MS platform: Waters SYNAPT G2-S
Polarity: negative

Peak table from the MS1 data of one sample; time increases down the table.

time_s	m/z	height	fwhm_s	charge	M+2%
589	163.034	8.7e2	4	-	-
589	904.522	8.2e2	27	-	-
589	738.501	6.9e2	14	-	-
589	872.539	5.6e2	11	-	-
589	742.382	4.9e2	6	-	-
589	661.338	4.8e2	9	-	-
589	830.502	4.3e2	5	-	-
589	694.391	4.0e2	4	-	-
589	217.854	3.5e2	11	-	-
590	782.516	2.8e3	74	1	17
590	725.386	2.1e3	22	-	-
590	117.929	1.7e3	93	-	-
590	951.538	1.1e3	17	-	-
590	924.495	8.4e2	8	-	-
590	337.058	8.4e2	6	-	-
590	727.398	5.4e2	18	-	-
590	663.477	5.1e2	8	-	-
590	764.547	4.6e2	9	-	-
591	395.247	2.4e3	7	-	-
591	793.412	2.1e3	16	1	-
591	321.211	1.9e3	9	-	-
591	510.285	1.6e3	8	-	-
591	849.440	1.4e3	13	-	-
591	307.226	1.3e3	4	-	-
591	271.228	1.3e3	6	-	-
591	1076.787	1.1e3	5	-	-
591	848.531	8.6e2	16	-	-
591	834.513	6.5e2	11	-	-
591	841.507	6.1e2	16	-	-
591	987.483	5.0e2	12	-	-
591	792.522	4.9e2	9	-	-
591	282.252	4.5e2	5	-	-
592	789.526	9.6e2	36	-	-
592	717.515	9.1e2	15	-	-
592	821.532	5.7e2	10	-	-
592	759.517	4.8e2	13	-	-
592	296.617	4.6e2	8	-	-
593	480.301	1.0e3	6	-	-
593	807.393	1.0e3	18	-	-
593	849.546	9.3e2	26	-	-
593	726.393	9.2e2	18	-	-
593	818.529	7.9e2	12	-	-
593	969.547	6.4e2	14	-	-
593	645.326	6.4e2	39	1	-
593	893.493	4.6e2	16	-	-
593	779.486	4.5e2	10	-	-
595	925.504	2.2e3	74	-	-
595	439.273	1.4e3	8	-	-
595	409.236	1.3e3	10	-	-
595	602.218	1.0e3	8	-	-
595	952.542	8.0e2	14	-	-
595	424.291	8.0e2	53	-	-
595	606.224	7.2e2	58	-	-
595	719.538	6.2e2	7	-	-
595	922.503	5.2e2	14	-	-
595	830.486	5.2e2	7	-	-
596	596.392	1.9e3	23	-	-
596	850.480	8.9e2	23	-	-
596	305.248	7.1e2	5	-	-
596	850.441	6.2e2	18	-	-
596	650.367	6.0e2	24	-	-
596	751.402	5.7e2	12	-	-
596	762.401	4.7e2	6	-	-
596	742.391	4.2e2	7	-	-
597	810.546	2.2e3	12	1	-
597	607.421	2.1e3	30	1	-
597	536.371	8.9e2	18	-	-
597	809.512	6.7e2	27	-	-
597	820.529	5.9e2	13	-	-
597	955.546	5.8e2	16	-	-
597	923.510	5.5e2	21	-	-
597	953.594	5.4e2	34	-	-
597	736.490	5.1e2	11	-	-
597	337.238	4.9e2	6	-	-
598	747.517	1.5e3	10	-	-
598	662.276	1.2e3	4	-	-
598	951.519	1.2e3	7	-	-
598	552.330	1.1e3	10	-	-
598	909.540	8.7e2	36	-	-
598	816.528	8.0e2	82	-	-
598	790.499	7.0e2	24	-	-
598	483.300	6.9e2	4	-	-
598	874.556	6.3e2	19	-	-
598	706.394	5.9e2	22	-	-
598	871.527	5.1e2	14	-	-
598	832.540	4.8e2	13	-	-
599	523.313	1.1e3	6	-	-
599	718.541	8.8e2	11	-	-
599	895.557	8.3e2	11	-	-
599	664.342	6.9e2	9	-	-
599	869.538	6.7e2	19	-	-
599	849.538	6.5e2	7	-	-
599	112.986	5.0e2	8	-	-
599	582.347	4.8e2	17	-	-
599	784.516	4.6e2	10	-	-
599	737.390	4.4e2	7	-	-
600	255.233	2.6e3	7	-	-
600	411.215	1.5e3	3	-	-
600	749.387	1.3e3	22	1	-
600	719.480	1.1e3	24	-	-
